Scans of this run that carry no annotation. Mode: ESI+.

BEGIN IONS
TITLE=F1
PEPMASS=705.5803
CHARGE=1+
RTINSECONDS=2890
124.9998 3
184.0730 100
185.0767 28
186.0774 12
END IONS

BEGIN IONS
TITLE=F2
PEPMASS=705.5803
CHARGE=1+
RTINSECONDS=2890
184.0190 100
185.0073 34
186.0016 13
687.5841 22
END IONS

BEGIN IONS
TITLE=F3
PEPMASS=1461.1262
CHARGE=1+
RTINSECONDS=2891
703.6159 43
704.6351 49
705.5959 9
718.7400 3
756.5967 53
757.6060 66
758.7113 16
770.5690 6
771.6493 7
772.6366 3
939.6700 62
940.6768 100
941.6835 35
1401.1859 3
END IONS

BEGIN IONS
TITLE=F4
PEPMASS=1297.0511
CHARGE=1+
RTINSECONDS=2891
576.6467 6
594.5312 80
608.5117 6
685.5618 5
703.5889 100
704.4283 4
717.8155 3
718.5181 2
776.9325 5
777.6154 51
806.7515 52
992.4983 2
1107.0614 2
1288.0590 2
END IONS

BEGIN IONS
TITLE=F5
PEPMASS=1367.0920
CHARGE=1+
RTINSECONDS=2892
664.5666 100
678.6078 8
685.7197 2
703.5972 53
717.6659 5
788.7068 2
847.5905 74
886.5769 6
END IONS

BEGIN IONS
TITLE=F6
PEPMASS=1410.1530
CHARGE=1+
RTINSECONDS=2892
124.9998 5
184.0729 100
185.0766 23
186.0773 12
END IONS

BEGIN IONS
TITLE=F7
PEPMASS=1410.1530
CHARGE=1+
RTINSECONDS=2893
687.6990 2
703.5760 28
704.6649 77
705.6471 100
706.5853 65
707.6105 28
719.7565 5
720.7437 3
886.6418 7
887.6669 34
888.7012 66
889.6667 79
890.6715 33
END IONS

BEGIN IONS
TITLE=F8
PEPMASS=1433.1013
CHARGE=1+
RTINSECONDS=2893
703.6111 53
717.6567 3
727.6368 3
728.7994 3
729.7503 4
730.6106 78
744.6357 6
913.6163 100
914.3577 4
1081.6782 7
1173.1742 5
END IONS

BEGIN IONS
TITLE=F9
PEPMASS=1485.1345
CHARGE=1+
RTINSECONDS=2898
685.7590 3
703.6036 59
704.6440 8
705.6498 2
717.6779 4
780.5941 9
781.6310 12
782.6329 80
795.5863 3
796.6450 8
885.6924 3
963.6938 12
964.8044 27
965.7363 100
END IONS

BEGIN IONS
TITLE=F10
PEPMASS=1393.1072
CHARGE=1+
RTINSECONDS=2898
688.6110 3
689.6000 5
690.5590 100
703.5683 56
704.5946 14
717.6074 4
793.7078 2
872.7383 8
873.6522 80
886.7128 5
END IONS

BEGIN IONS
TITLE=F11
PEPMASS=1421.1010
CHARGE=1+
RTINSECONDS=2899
685.7625 3
690.5287 3
703.6194 49
704.3809 5
717.7380 7
718.6691 77
732.6340 7
886.8796 3
901.7236 100
1068.9855 2
END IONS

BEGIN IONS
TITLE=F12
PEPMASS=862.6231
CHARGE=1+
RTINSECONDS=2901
492.5349 3
519.8358 4
520.5527 30
525.5435 7
534.4539 3
538.6718 3
552.4827 10
626.6256 3
677.6458 31
700.9062 7
844.7244 100
848.6056 8
END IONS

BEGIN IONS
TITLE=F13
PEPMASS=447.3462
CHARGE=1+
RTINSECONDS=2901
85.0335 8
141.0927 51
149.0584 4
184.0095 8
287.2949 2
289.1049 100
307.1082 8
331.3492 6
391.3547 6
431.1003 96
END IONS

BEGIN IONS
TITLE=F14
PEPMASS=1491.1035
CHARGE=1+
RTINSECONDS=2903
703.7333 59
704.6636 25
705.7561 14
746.7353 10
786.7876 51
787.7140 55
788.6721 100
801.1600 11
802.1184 9
802.7778 10
968.7424 14
969.7126 35
970.7262 63
971.7747 83
END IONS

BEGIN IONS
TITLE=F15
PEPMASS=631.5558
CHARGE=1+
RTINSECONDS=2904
272.2395 8
289.3498 11
290.2529 14
291.2404 7
339.2404 53
340.2405 100
341.2581 58
342.3413 11
343.3675 7
345.2515 20
346.2314 51
347.2694 43
557.5795 8
613.6003 8
END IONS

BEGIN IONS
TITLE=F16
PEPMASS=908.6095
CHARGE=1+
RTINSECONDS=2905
184.0730 31
250.2566 7
264.2669 7
328.9581 41
329.9594 100
330.9614 28
388.0313 28
389.0335 77
390.0338 19
406.0441 5
696.4567 6
707.4576 20
708.4710 6
725.4648 8
END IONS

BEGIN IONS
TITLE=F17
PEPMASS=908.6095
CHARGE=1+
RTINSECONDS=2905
220.0264 6
330.9807 8
388.1071 20
389.0367 51
390.0499 24
668.2877 6
708.5894 11
725.6788 6
726.6367 11
849.5092 100
850.4958 61
868.2303 7
875.0436 10
899.1274 9
END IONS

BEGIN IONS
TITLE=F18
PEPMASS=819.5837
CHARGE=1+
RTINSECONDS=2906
104.1071 7
184.0729 100
185.0770 11
198.0457 3
223.9604 3
338.1980 6
462.1928 15
521.2634 99
558.4244 7
576.4102 4
700.4252 4
721.6977 3
734.1048 3
759.4813 4
END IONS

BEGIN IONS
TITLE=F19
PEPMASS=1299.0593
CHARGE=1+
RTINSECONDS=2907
104.1070 33
105.1105 4
124.9996 4
184.0730 100
185.0767 15
186.0782 2
594.4847 11
595.4881 15
596.4912 7
END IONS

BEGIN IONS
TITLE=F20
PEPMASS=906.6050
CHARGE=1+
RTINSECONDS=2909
245.0493 9
304.3405 7
354.9485 7
364.3931 8
388.1409 14
429.0445 11
535.3550 6
625.2618 15
646.7365 13
708.5852 12
755.5170 14
762.6146 7
848.3193 100
862.7755 13
END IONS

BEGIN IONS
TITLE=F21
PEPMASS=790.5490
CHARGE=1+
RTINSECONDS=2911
184.0443 61
387.2234 4
452.4177 3
476.3989 4
525.5221 4
603.6208 22
604.5638 16
605.6066 88
606.2279 8
692.5118 100
693.4458 2
731.4117 3
732.6451 3
772.8098 14
END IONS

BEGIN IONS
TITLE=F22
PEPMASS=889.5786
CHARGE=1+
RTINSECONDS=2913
261.1159 5
345.2852 10
527.3854 3
583.4149 4
585.0146 3
605.6538 14
629.6963 100
706.7328 5
783.3451 5
806.8833 6
823.2540 2
830.5173 6
853.5862 10
871.6387 40
END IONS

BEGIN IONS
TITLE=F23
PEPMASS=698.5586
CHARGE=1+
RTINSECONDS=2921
264.2770 5
272.2455 2
506.5887 3
518.5189 100
520.5997 11
536.5317 32
END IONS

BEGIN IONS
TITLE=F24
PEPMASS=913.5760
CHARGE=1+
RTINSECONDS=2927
95.0858 4
184.0730 54
185.0768 4
271.2427 5
283.0184 100
284.0220 29
285.0231 17
295.2421 11
313.2519 20
341.3050 32
369.2784 24
395.3145 4
631.5532 19
653.5447 15
END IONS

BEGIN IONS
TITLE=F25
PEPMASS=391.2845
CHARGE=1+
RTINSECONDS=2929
109.9092 14
113.1511 47
149.0757 30
167.0378 42
227.2499 21
232.8005 16
278.3254 8
279.1441 96
281.2863 10
288.9785 38
331.1182 11
346.9450 21
373.4509 100
374.7294 19
END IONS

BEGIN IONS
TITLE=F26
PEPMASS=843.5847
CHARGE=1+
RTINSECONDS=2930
184.0540 35
486.4619 19
569.2107 20
660.4254 26
671.8511 15
676.4694 20
745.3707 21
757.4595 24
783.6157 35
784.5635 27
800.7739 14
826.9215 22
828.1342 19
843.5808 100
END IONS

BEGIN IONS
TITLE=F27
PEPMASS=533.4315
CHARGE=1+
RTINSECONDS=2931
263.9015 25
275.9016 12
288.9090 100
300.9095 62
304.9052 11
306.9195 37
317.9130 12
318.9201 15
322.9142 16
347.9221 17
415.8586 22
433.8692 16
474.8707 57
492.8820 21
END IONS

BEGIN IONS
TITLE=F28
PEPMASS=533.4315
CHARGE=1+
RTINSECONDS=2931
175.2041 19
187.1414 15
239.0685 21
276.3416 11
315.1184 11
336.0689 51
340.9866 11
357.7181 13
387.0498 11
427.2350 13
428.9461 12
516.6165 10
531.4055 14
533.4331 100
END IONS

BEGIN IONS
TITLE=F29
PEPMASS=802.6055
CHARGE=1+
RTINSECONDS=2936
184.0943 38
476.4996 58
498.2874 32
511.1293 19
551.2286 21
597.3014 33
636.0338 30
729.5704 47
741.4862 21
743.7002 23
756.7284 19
782.4280 18
784.5334 100
798.4032 18
END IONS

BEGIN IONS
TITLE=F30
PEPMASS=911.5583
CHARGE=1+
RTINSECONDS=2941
283.0027 45
629.6362 20
651.5784 100
669.5931 5
END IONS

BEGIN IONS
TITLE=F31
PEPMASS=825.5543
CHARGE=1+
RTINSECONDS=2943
120.9662 100
184.0732 46
195.0027 13
222.0136 62
305.9805 27
306.9816 12
339.2894 71
340.2927 64
367.3209 64
368.3241 71
459.2484 47
460.2516 43
487.2792 35
488.2830 40
END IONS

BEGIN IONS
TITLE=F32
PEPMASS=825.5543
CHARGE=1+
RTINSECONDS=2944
221.9090 12
306.0154 6
339.2488 4
340.3193 4
361.3040 5
368.3312 5
390.2671 4
459.2314 85
460.2232 88
487.2292 100
488.2551 92
627.6144 4
725.5265 7
808.6332 28
END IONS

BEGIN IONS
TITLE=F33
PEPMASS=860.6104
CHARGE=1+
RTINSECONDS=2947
90.0710 3
98.9810 3
110.1197 3
113.0352 4
179.9679 3
184.0729 100
185.0770 13
207.9975 24
211.0192 3
294.0933 4
361.7646 3
603.5237 7
664.9622 4
END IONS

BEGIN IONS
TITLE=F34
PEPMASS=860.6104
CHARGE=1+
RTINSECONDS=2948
184.1178 15
208.0026 18
258.0471 21
518.4780 10
603.5628 11
653.6732 53
675.6400 100
693.6334 10
759.6278 14
762.6720 17
773.5875 12
800.4917 10
842.4233 16
843.5898 10
END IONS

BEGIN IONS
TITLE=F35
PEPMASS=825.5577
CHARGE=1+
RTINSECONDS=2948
221.9621 23
305.9855 13
339.3825 10
361.2782 3
367.2728 7
459.2074 91
486.3409 5
487.2530 100
604.4333 4
626.6191 3
707.5945 3
723.5989 5
724.5435 17
807.5220 27
END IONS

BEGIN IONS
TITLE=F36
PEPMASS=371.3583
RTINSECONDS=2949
91.0077 8
133.0061 51
177.1907 15
180.7998 10
247.2771 33
301.7198 11
335.1991 13
353.6611 20
362.3060 100
362.9391 47
END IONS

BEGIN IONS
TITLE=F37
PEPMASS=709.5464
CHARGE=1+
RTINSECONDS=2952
124.9996 2
184.0731 100
185.0768 36
186.0775 29
187.0811 4
END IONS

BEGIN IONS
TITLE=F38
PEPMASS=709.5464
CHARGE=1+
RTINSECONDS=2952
184.0133 100
185.0672 42
186.0318 33
187.0936 5
650.6731 2
709.5432 8
END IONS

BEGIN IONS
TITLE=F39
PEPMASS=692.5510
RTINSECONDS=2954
323.2573 100
351.1625 70
352.2235 81
353.3255 93
425.7466 37
446.1698 86
462.1686 33
484.4416 54
569.3557 60
594.5745 62
605.4396 54
635.5409 51
661.3757 41
667.0774 65
END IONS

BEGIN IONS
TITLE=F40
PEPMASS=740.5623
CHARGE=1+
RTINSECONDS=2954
155.0194 4
184.0388 100
185.0533 13
211.0179 4
265.2083 10
303.2766 5
401.2899 4
403.2690 16
421.2965 8
599.5850 94
600.5389 39
605.5898 22
681.7133 10
682.6138 33
END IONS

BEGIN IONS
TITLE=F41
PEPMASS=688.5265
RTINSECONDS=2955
151.1974 29
184.0974 49
237.1896 15
349.3082 100
405.4778 41
518.7719 36
520.4631 32
617.4369 18
627.7777 27
630.9412 29
644.4968 20
646.2344 28
667.1726 39
679.4366 15
END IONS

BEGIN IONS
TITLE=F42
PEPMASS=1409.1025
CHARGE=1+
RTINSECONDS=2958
703.6191 64
704.7095 3
706.5468 66
717.6313 5
720.6687 7
886.6589 2
889.6309 100
END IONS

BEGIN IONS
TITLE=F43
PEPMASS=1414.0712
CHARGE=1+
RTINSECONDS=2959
706.6177 81
707.5892 100
708.5873 27
720.5936 12
721.6187 15
722.6036 4
889.6783 4
890.7039 5
891.7334 2
1354.0375 3
1355.0070 3
END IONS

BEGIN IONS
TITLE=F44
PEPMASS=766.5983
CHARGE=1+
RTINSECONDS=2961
183.9540 22
583.5938 10
623.5393 8
624.5782 12
625.5274 100
668.5012 38
669.4993 2
681.6189 3
706.9847 3
707.6051 55
708.6514 26
723.4806 2
766.5942 8
END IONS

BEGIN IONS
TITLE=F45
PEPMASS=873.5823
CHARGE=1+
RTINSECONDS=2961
184.0494 14
283.0149 46
569.5209 10
587.5289 9
589.6254 20
590.6053 27
591.6302 79
613.6184 100
631.8862 11
688.6561 44
691.0051 12
772.6747 10
786.5632 18
855.6779 35
END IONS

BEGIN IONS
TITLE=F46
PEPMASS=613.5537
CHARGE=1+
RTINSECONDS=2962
157.0691 8
171.0463 9
197.2420 9
203.1682 30
213.1742 7
269.2882 100
271.2953 24
287.2869 28
309.3743 35
327.2662 12
343.3287 16
345.3777 16
381.3798 10
449.4702 7
END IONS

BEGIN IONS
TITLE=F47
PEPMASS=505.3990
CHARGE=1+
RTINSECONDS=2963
253.1372 17
267.2806 40
352.0789 37
448.4305 16
462.0198 100
477.5212 27
490.3649 50
END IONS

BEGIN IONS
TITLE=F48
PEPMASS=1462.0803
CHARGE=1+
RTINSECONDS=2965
706.5659 82
720.5674 15
756.5812 100
757.6710 3
770.6075 15
889.6218 4
939.6859 7
940.7600 2
1403.1533 6
END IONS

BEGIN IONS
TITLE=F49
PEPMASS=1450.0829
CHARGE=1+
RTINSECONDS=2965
704.7316 9
706.6817 75
720.7381 13
722.8567 5
742.8700 9
743.8416 8
744.6341 100
745.8256 6
746.7252 7
758.6359 22
889.7653 8
927.7883 10
928.7557 11
929.7761 9
END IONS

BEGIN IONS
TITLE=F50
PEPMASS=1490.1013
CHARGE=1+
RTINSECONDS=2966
706.5968 71
707.5762 64
708.5447 12
720.5698 10
721.6732 12
782.6559 77
783.6352 100
784.6223 26
796.6589 11
797.6523 16
889.6464 4
890.6300 5
966.6744 6
1430.1147 7
END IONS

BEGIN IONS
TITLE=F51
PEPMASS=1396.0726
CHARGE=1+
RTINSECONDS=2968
688.6039 5
689.6481 5
690.6298 100
691.4487 5
704.5966 11
706.5385 67
707.6041 6
720.6024 16
873.6512 4
889.6752 9
1337.1545 5
END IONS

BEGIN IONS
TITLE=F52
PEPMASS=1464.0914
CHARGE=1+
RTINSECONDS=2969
706.6013 77
707.6005 67
708.5924 13
720.5778 12
721.6010 15
756.6066 79
757.6179 100
758.5681 14
770.6053 15
771.6318 14
889.6851 5
939.7585 6
940.6553 9
1404.1011 9
END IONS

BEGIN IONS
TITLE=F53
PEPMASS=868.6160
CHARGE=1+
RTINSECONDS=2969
308.0279 16
505.1935 17
523.4951 24
559.6445 17
584.2303 32
586.3353 28
631.3064 23
683.4789 32
685.4355 100
705.6833 20
723.4751 20
728.5743 40
754.9014 30
808.6802 40
END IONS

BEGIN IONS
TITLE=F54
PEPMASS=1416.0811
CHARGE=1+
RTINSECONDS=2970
124.9998 4
184.0731 100
185.0768 22
186.0775 11
708.5458 2
END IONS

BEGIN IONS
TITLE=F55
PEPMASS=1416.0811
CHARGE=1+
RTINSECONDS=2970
706.5457 25
707.6043 61
708.5631 100
709.5576 65
710.6502 16
720.6520 3
721.5573 8
722.6477 10
723.6514 7
724.6243 4
891.5970 5
892.6132 5
1356.0522 3
1357.0800 6
END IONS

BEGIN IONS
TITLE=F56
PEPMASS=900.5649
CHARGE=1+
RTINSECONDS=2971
282.9398 100
283.9537 24
478.3632 22
502.5711 24
603.6392 18
617.9661 58
618.6626 69
639.7201 19
640.6757 79
715.5573 23
840.3944 75
881.6046 25
882.8031 45
883.6583 45
END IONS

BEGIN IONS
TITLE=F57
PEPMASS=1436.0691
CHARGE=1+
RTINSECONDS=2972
546.6284 6
692.0183 8
703.6995 5
706.7068 100
720.5778 11
728.6053 17
729.5983 44
730.6547 85
732.7545 4
744.5864 13
823.5165 4
889.7500 46
890.7764 10
913.6913 5
END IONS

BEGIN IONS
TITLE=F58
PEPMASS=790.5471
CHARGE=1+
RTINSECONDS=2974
184.0115 40
603.5568 13
604.6146 17
605.6040 100
649.5741 22
692.5614 24
731.7001 5
772.7150 14
END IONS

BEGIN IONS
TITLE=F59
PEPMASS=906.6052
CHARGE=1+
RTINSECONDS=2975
429.1540 57
502.3969 25
603.6824 16
664.6329 25
701.8138 11
728.5850 36
846.5171 80
847.7352 100
863.8245 12
870.6191 15
878.7228 21
888.7417 70
889.7793 19
890.7371 15
END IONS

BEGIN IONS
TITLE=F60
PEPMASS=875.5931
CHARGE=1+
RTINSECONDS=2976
353.1339 51
533.6667 38
592.7023 57
605.4841 67
647.6001 49
693.5721 81
732.5380 42
751.9365 36
752.7319 69
762.4041 100
788.5554 39
815.9459 60
846.0685 67
857.6678 93
END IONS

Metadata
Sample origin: Homo sapiens
Mass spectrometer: LTQ Orbitrap Velos
Run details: material: cultured lung cells, lipid extract; time: 48 h; extract: MPLEx chloroform/methanol, organic phase (lipids); treatment: mock infection; strain: Calu-3; method: lipidomics LC-MS/MS, positive mode, C18 column, LTQ Orbitrap Velos
Dataset: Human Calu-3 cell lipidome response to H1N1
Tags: omics, lipidomics, H7N9
Repository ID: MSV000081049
